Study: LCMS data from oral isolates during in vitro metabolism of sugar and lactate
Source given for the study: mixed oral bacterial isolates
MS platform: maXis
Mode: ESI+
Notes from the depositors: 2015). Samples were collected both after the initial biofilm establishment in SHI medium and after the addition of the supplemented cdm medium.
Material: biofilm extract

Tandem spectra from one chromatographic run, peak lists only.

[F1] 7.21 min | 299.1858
dominant (50-100%): 299.1833
minor (5-20%): 297.2665,283.2842,275.2526,266.2637,265.2547,265.2094,257.2497,253.8888,248.2443,247.2388,239.0403,231.0799,215.0233,214.9154,211.8976,201.9614,200.8514,187.0646,185.0963,157.0291,136.1142,135.0020,133.1010,130.1556,121.1028,111.1140,95.0853

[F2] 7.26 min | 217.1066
dominant (50-100%): 217.1040
minor (5-20%): 215.1372,212.9738,199.1543,198.9690,193.9896,192.9985,188.1276,183.0362,179.0099,173.1022,169.0674,158.9025,146.9947,131.0107,128.9821,119.0833,116.0086,101.9486,97.9910

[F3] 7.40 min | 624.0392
dominant (50-100%): 622.0297
minor (5-20%): 558.0141,540.0049,477.9897,393.9680
trace (0-5%): 621.4197,541.0120,495.9981,494.0068,475.9919,457.9839,455.9870,415.9728,414.9806,413.9771,395.9680,373.9630,351.9579,333.9474,331.9550,329.9584,311.9471,309.9521,290.9296,289.9413,274.9287,269.9367,267.9446

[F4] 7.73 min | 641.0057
dominant (50-100%): 598.5639,597.9749,589.9816,580.2813,565.8462,561.4945,558.4333,551.8687,502.2054,472.0028,443.8891,431.8996,426.8520,411.4350,394.8726,392.1052,390.8570,383.0820,366.9235,356.9170,350.0920,349.8351,349.1245,345.9524,285.0085,250.9482,230.9136,132.9862

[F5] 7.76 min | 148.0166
dominant (50-100%): 135.1044
major (20-50%): 134.0965
minor (5-20%): 124.0135,120.0812
trace (0-5%): 137.9710,136.1304,136.0515,133.0849,132.0046,123.0047,122.0618,121.0875,119.0702,118.0647,117.0678,112.9974,109.1072,109.0469,106.0070,104.0532

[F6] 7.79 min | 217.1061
dominant (50-100%): 217.1062
minor (5-20%): 215.2247,211.9700,193.0067,191.9299,183.0335,179.0037,177.0070,175.0188,174.9846,165.0725,158.9376,155.9784,115.9678,104.0714,102.9558

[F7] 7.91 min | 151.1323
dominant (50-100%): 135.1044
major (20-50%): 151.1311,134.0964
minor (5-20%): 136.1075,120.0810
trace (0-5%): 149.0565,148.1115,141.9665,138.0622,137.1051,133.0849,132.0022,131.0745,130.9742,128.9595,122.0964,122.0618,121.0875,119.0811,118.9660,118.0669,116.0579,115.0524,110.0097,109.0822,106.0727,93.0681,91.0529

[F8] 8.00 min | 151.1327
dominant (50-100%): 135.1036
major (20-50%): 151.1305,134.0966
minor (5-20%): 136.1080,120.0786
trace (0-5%): 149.0576,148.1139,146.1874,137.8798,137.1121,137.0927,136.9234,135.8890,135.0019,134.8725,133.0872,132.0789,132.0034,122.0881,121.0853,119.0735,116.0579,108.0826,106.0655,94.0623,91.0536

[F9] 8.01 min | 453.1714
dominant (50-100%): 453.1680
minor (5-20%): 450.0235,421.4499,413.2778,396.0480,373.9752,369.2372,366.2261,360.3202,359.2443,344.2627,341.3518,341.2252,341.1790,339.3618,332.9290,313.2106,300.0523,273.9630,268.1603,264.2670,263.9436,251.0302,244.9316,235.2126,201.0122,194.9192,183.8745

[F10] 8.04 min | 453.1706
dominant (50-100%): 453.1665
major (20-50%): 298.0542
minor (5-20%): 432.7811,427.9424,403.1493,393.9952,379.4681,369.9413,361.4204,349.9580,319.9741,304.9814,301.0598,300.0386,299.0363,296.9680,282.0276,274.9786,257.9065,251.9929,249.0131,226.9239,225.0481,223.1503,201.9190,196.1270,144.9245,106.9024

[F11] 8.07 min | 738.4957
dominant (50-100%): 437.1933
major (20-50%): 644.0083,438.1946
minor (5-20%): 699.1944,695.6940,689.2107,671.4838,659.2609,631.0258,629.0876,602.8221,596.8999,591.0021,489.0160,456.2086,441.1136,439.1997,438.2476,436.8854,429.8548,420.8741,407.9104,384.9267,324.2864,262.9681,260.0748,176.0604,158.9251

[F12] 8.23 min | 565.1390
dominant (50-100%): 140.1423
major (20-50%): 488.1511,476.7795,421.1259,420.1328,407.1606,353.0960,351.7323,269.0181,251.0869,236.0374,172.1156,135.0042
minor (5-20%): 565.1346,525.5505,520.8436,486.1511,404.9453,352.1468,314.0318,287.1999,252.0434,240.9672,228.1937,206.0067,141.1474,138.1276,136.1234

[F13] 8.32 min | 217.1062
dominant (50-100%): 215.2481,203.1084,201.0489,197.0422,196.1381,195.0832,193.0064,191.1533,185.9746,177.0097,171.0762,168.1190,147.0140,128.9844,121.0765,110.9798,105.9477,95.0853
major (20-50%): 177.1076,167.0344

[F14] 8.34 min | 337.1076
dominant (50-100%): 337.1037
minor (5-20%): 335.2155,310.0909,295.2181,294.9070,293.9406,257.1017,251.8697,243.2092,217.8869,201.1759
trace (0-5%): 327.0328,319.2255,300.1868,294.2034,289.2068,282.9594,281.9426,277.2107,262.9272,257.1879,233.1174,208.8551,206.9984,202.9496,162.9113,134.8840,101.9546

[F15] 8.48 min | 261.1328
dominant (50-100%): 259.1620,259.1224,246.8977,240.9363,237.1149,236.9403,235.1302,228.8948,224.8898,222.1880,221.1493,214.9241,205.0018,203.1459,199.0672,194.8775,193.0482,186.9203,185.9855,162.9926,143.9964,142.0803,142.0448,114.9222
major (20-50%): 259.2826,201.1646,198.9184,184.9853

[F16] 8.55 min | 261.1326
dominant (50-100%): 261.1310
minor (5-20%): 259.2795,259.1636,259.0969,259.0360,255.0286,254.0443,243.2092,239.1081,238.9512,222.1407,219.0872,216.9243,203.1409,198.9662,182.9561,158.9277,147.0864,114.9201
trace (0-5%): 259.2282,152.9658

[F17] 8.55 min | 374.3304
dominant (50-100%): 374.3274,255.2305
major (20-50%): 256.2369
minor (5-20%): 356.2670,349.9804,347.2530,342.0178,335.1771,330.1317,328.1063,319.0386,313.2108,309.1629,286.1386,283.9580,282.2234,251.9456,245.9294,232.9807,212.9099,206.9699,202.9100,197.9765,197.1289,181.0492,150.1360,133.1010,109.1051

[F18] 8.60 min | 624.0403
dominant (50-100%): 622.0293
minor (5-20%): 558.0139,540.0054
trace (0-5%): 624.0392,541.0097,495.9992,478.9975,477.9906,476.9948,475.9959,457.9802,455.9850,416.9656,415.9684,413.9785,393.9698,354.9373,351.9599,331.9534,329.9559,311.9440,309.9470,292.9217,291.9399,289.9413,269.9400,267.9414,246.9163

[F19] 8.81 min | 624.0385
dominant (50-100%): 622.0297
minor (5-20%): 540.0046,477.9890,331.9529
trace (0-5%): 624.0337,558.0132,541.0049,475.9938,457.9801,455.9859,415.9694,413.9758,411.9768,393.9687,391.9751,353.9570,352.9409,351.9626,349.9630,334.9334,292.9228,291.9394,290.0034,289.9423,269.9370,248.9134,229.9228,125.9921

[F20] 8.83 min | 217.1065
dominant (50-100%): 217.1043
minor (5-20%): 211.0148,200.9923,199.1429,193.1090,180.9607,176.0893,175.0098,170.0131,167.0446,156.8843,156.0777,149.0187,135.9284,128.9888,122.0199,121.0283,112.9889
trace (0-5%): 169.1009,145.0994,142.0779

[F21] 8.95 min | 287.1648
dominant (50-100%): 287.1641
minor (5-20%): 269.2271,269.1846,252.9763,250.9419,247.1730,245.9356,241.9290,240.1185,233.0923,217.9809,201.9783,199.1458,186.1266,184.0770,177.0655,175.9996,171.0840,169.9795,167.0678,162.9647,161.1280,149.1330,137.1261,130.9697,121.0634,91.0536
trace (0-5%): 252.9257

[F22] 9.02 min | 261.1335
dominant (50-100%): 261.1306
minor (5-20%): 259.2842,259.1576,256.1261,250.0977,237.9093,233.9750,233.1994,232.1612,221.1480,218.9928,218.9663,203.1353,196.9808,179.0037,178.9345,175.0136,157.9106,135.1153,112.9911,105.0687

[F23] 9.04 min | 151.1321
dominant (50-100%): 135.1046
major (20-50%): 151.1308,134.0965
minor (5-20%): 136.1083,120.0808
trace (0-5%): 149.1153,148.1067,137.1074,136.9304,134.1270,133.0881,132.0806,132.0006,128.0211,123.9645,122.0897,121.0847,120.0582,119.0724,118.0632,117.0678,109.0822,108.0847,107.0751,106.0635,93.0700,91.0517,88.0255

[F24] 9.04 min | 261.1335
dominant (50-100%): 261.1311
minor (5-20%): 259.2808,256.1325,241.0309,235.0723,231.0587,226.8909,221.1510,204.1507,196.9640,176.9938,170.9461,168.0107,157.8681
trace (0-5%): 210.0216

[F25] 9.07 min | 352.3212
dominant (50-100%): 352.3170
minor (5-20%): 350.1832,348.9834,336.2894,333.2779,332.1993,331.1849,327.9874,327.2381,320.0240,315.2640,313.1826,311.1889,310.9048,305.2875,285.9670,277.2175,274.0917,254.9301,251.0934,220.9558,220.0190,217.0623,211.9672,184.9448,184.0743,171.0138,114.9159

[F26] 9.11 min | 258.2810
dominant (50-100%): 258.2786
major (20-50%): 256.2569,140.9630,131.0039
minor (5-20%): 256.2892,251.0588,235.0938,232.1705,217.1591,202.0152,195.9571,187.1109,186.9885,172.0304,158.9267,144.9246,120.0801

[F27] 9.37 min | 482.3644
dominant (50-100%): 482.3581
major (20-50%): 184.0750,104.1094
minor (5-20%): 480.3540,462.2989,445.7906,441.3017,439.8188,439.1346,438.0551,435.1857,423.2209,419.8948,419.2384,408.9924,402.9735,369.1532,349.0130,339.2879,309.3098,289.9146,284.8641,204.0000,185.0801,166.0610,124.9947,121.1006,112.9213

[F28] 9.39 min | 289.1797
dominant (50-100%): 287.3165,286.3070,283.1504,277.6915,247.2107,240.9550,194.9332,178.9799,173.1389,101.9506,93.0701
major (20-50%): 287.2322,258.9624,220.9440,219.0342,211.1451,183.0928,175.1506,156.8895,152.9904,144.8839

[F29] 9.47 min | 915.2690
dominant (50-100%): 294.2404
major (20-50%): 644.0062
minor (5-20%): 890.9290,853.0609,843.3525,817.1412,814.9467,809.8212,787.7201,786.1569,785.7943,646.0178,644.9893,620.8785,430.8788,392.8940,361.8860,342.0068,296.2477,295.2416,294.2820,223.0522
trace (0-5%): 910.9942,851.7071,830.3356,810.8613,793.7249,371.1558

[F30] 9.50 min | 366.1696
dominant (50-100%): 199.1801
major (20-50%): 237.0170
minor (5-20%): 346.0747,239.0110,238.0143,200.1835,196.0090,194.0081,169.9873,143.1196,130.1608
trace (0-5%): 364.3000,345.2089,342.2534,333.1290,327.1913,325.2094,309.1455,296.9167,264.2672,223.1652,195.0138,194.9332,167.9901,165.9764,156.1376,145.0180,134.9720

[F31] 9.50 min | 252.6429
dominant (50-100%): 154.9413,136.9309,118.9210
major (20-50%): 216.8835,212.9535,197.0451,185.0016,177.9669,174.9438,172.9495,162.0565,144.9725,133.0735,102.9211
minor (5-20%): 228.9699,207.9330,196.9809,194.1061,192.9527,186.9177,179.9663,175.9496,169.9095,158.9402,150.9125,138.9382,137.1361,122.9142

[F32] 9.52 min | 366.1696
dominant (50-100%): 237.0163,199.1811
major (20-50%): 366.1685,200.1840,143.1173
minor (5-20%): 349.7459,349.2697,348.9276,346.2265,333.1253,322.1208,321.1358,296.8687,293.9236,261.8849,248.9158,247.1168,239.0079,238.0176,201.1901,196.0060,194.0059,191.0680,174.9478,165.9713,164.0335,160.9260,130.1571

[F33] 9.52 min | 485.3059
dominant (50-100%): 445.2670
major (20-50%): 485.2990,461.2363,446.2683
minor (5-20%): 480.2451,469.1407,463.7936,462.2397,455.2740,454.7697,444.2282,443.2242,433.1373,427.2553,405.2059,394.2205,365.3010,324.0561,289.2814,262.1169,252.1983,246.9854,210.9803,176.9930,175.9522,146.0009,136.9348,120.9667

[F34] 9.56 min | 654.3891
dominant (50-100%): 654.3810
major (20-50%): 652.7469,637.6273,616.1771,615.3369,612.6838,581.7302,546.1658,463.2923,378.9179,368.0949,365.1327,331.8987,318.0938,312.3186,294.8456,247.2044,240.9334,239.1050,212.1266,210.1226,199.1290,179.0970,177.1130,175.0900,166.0898,165.0777,139.1353

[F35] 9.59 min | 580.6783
dominant (50-100%): 579.0045,578.6552,365.1371,265.1771,254.1490
major (20-50%): 579.1268,563.9827,563.6567,536.6314,435.3229,377.7450,377.3544,372.2263,366.1311,360.8457,335.2509,304.1862,277.1048,276.1581,253.1411,247.2057,243.1503,236.1629,188.0991,168.1114,133.0827,130.9994,127.1467

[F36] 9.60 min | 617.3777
dominant (50-100%): 595.6769,595.3442
major (20-50%): 615.6974,602.8175,600.6697,593.0603,541.2515,477.9828,435.2274,407.2077,367.8735,365.1300,332.8675,323.1826,320.1843,301.8512,292.1624,243.1551,235.7900,233.0628,232.1249,226.1182,221.1399,203.1171,199.1218,177.1098,144.0849,124.0820

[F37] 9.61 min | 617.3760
dominant (50-100%): 614.9814,600.6667,595.6752,595.3441,572.9125,509.0702,477.9827,365.1327,185.0124,177.1115
major (20-50%): 617.3674,602.0162,596.3510,596.0145,575.6452,567.6750,558.1372,557.1860,540.0126,511.6869,420.9190,377.7449,376.9021,280.1510,232.1309,144.0700,117.0936,116.0601

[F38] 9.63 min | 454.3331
dominant (50-100%): 436.3206,411.2850
major (20-50%): 412.2887,142.0227
minor (5-20%): 452.7713,451.9381,437.3261,429.8795,420.1966,413.2943,407.8662,405.8791,388.1665,332.9581,331.9639,330.9493,322.8856,315.1579,262.9519,249.9058,218.0984,212.0019,208.9472,173.0219,155.1815,155.0725,133.9657,127.1533

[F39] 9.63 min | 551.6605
dominant (50-100%): 551.6553
major (20-50%): 549.6487,522.6119
minor (5-20%): 549.5754,549.3247,544.3279,523.2901,441.7533,336.6908,323.1324,306.1329,295.2318,291.2321,287.1629,265.1607,255.1493,229.1327,221.1451,218.0926,210.1172,199.1234,190.1173,189.0979,166.0866,155.1022,149.0868,133.0895,121.0634

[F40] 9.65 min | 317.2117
dominant (50-100%): 317.2076
minor (5-20%): 315.2008,315.1440,301.2085,293.1055,284.1291,267.1772,266.2574,262.2491,258.2455,255.9989,250.9390,227.1078,184.0771,179.0704,164.1509,162.9470

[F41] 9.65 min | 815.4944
dominant (50-100%): 815.4887,184.0732
major (20-50%): 813.6831
minor (5-20%): 813.5341,813.4648,812.5909,807.1369,778.4144,772.4645,771.9813,771.4671,756.5598,672.2889,656.6629,629.3276,610.0120,515.1008,509.1334,366.1655,343.0013,291.2345,255.1431,243.1566,214.1751,177.1104,155.1048,150.1385,129.0726

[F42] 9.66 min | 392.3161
dominant (50-100%): 392.3130
major (20-50%): 323.0575
minor (5-20%): 371.9731,369.2031,364.1005,355.1674,352.1695,350.1779,348.1215,334.8822,331.0184,330.0957,327.0186,322.2460,317.1043,302.1003,289.9487,288.9769,274.9326,264.2672,254.0793,234.9534,174.9110,162.9521,157.1015,152.0270,129.0704

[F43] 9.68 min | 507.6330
dominant (50-100%): 505.9411,488.5235,484.5113,364.9859,358.8411,294.8286,279.8581,240.0998,184.0723,104.1087
major (20-50%): 505.2835,491.2501,490.0466,481.2619,455.0534,448.1639,434.1528,375.9679,364.2980,248.1441,221.1364,216.0958,193.1147,166.0881,157.0840,131.9601

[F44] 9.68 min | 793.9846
dominant (50-100%): 791.3384,790.9832,790.8920,729.1146,595.3502,470.7932,454.3209,395.2130,292.2407,226.9450
major (20-50%): 792.4350,752.2141,750.8829,749.4376,727.7502,680.9600,636.8688,564.3326,456.1366,452.1965,450.2012,365.1342,339.1934,308.9706,269.1620,222.1407,171.0841,133.0896

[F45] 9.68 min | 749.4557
dominant (50-100%): 749.4524
minor (5-20%): 740.5082,727.4228,712.3490,705.4077,681.8327,653.2352,570.7997,545.1385,479.1381,463.2710,449.7242,385.2354,375.2003,371.3208,365.1443,348.3294,347.0603,270.9902,266.1762,265.1642,256.1518,247.1920,189.0980,184.0689,135.0090,133.0837,121.0613

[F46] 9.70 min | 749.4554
dominant (50-100%): 746.4282,712.3517,705.4338,690.3032,648.4521,513.4307,428.2553,406.2891,404.2690,226.9469,207.0958
major (20-50%): 747.9476,747.3953,707.2770,705.9239,686.0482,649.3671,592.3576,525.8610,516.2801,507.3161,504.7687,406.3364,394.3294,368.1674,365.1254,358.3021,129.0545

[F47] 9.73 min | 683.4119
dominant (50-100%): 683.4066,341.2076
major (20-50%): 365.1369
minor (5-20%): 681.4218,680.9338,674.3439,620.8735,620.3579,455.8560,444.9801,443.1432,422.9959,416.9963,394.3193,392.3142,381.2808,379.2860,371.1611,366.1412,332.9437,247.1982,195.0666,177.1248,175.0795,146.0961,135.0017,133.0827,121.0612

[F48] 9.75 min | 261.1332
dominant (50-100%): 261.1305
major (20-50%): 259.2818
minor (5-20%): 258.2870,257.9033,256.9486,245.2214,241.2887,229.8714,223.0373,218.9958,218.0132,203.1397,175.1400,152.9608,145.0659,120.0778
trace (0-5%): 259.2057,232.9321,223.0076

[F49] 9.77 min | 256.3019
dominant (50-100%): 256.2989
minor (5-20%): 235.0143,219.1961,217.1590,217.1091,216.9215,212.9418,203.0801,199.1009,198.9324,197.1512,188.9256,185.8770,180.1158,174.9925,163.1477,146.9079,142.1705,133.0643,103.0750,100.9943

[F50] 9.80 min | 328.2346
dominant (50-100%): 328.2331
major (20-50%): 326.2348,326.1552,289.1561,286.3137,285.2828,285.1799,282.2821,275.1536,267.2584,261.1286,260.0587,258.0855,253.1410,231.1768,229.1810,229.1538,213.1597,211.0236,199.1515,182.9931,173.9201,171.1127,159.1133
minor (5-20%): 311.2485,308.1035,283.1771,123.0113

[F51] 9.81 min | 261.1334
dominant (50-100%): 261.1294
minor (5-20%): 259.2809,246.9978,245.2276,241.8578,241.1094,221.0356,205.0103,204.1450,191.1808,161.1366,136.9327,115.0353,97.9890
trace (0-5%): 221.1362,201.0009,200.9219,198.9436,176.0683,173.9358
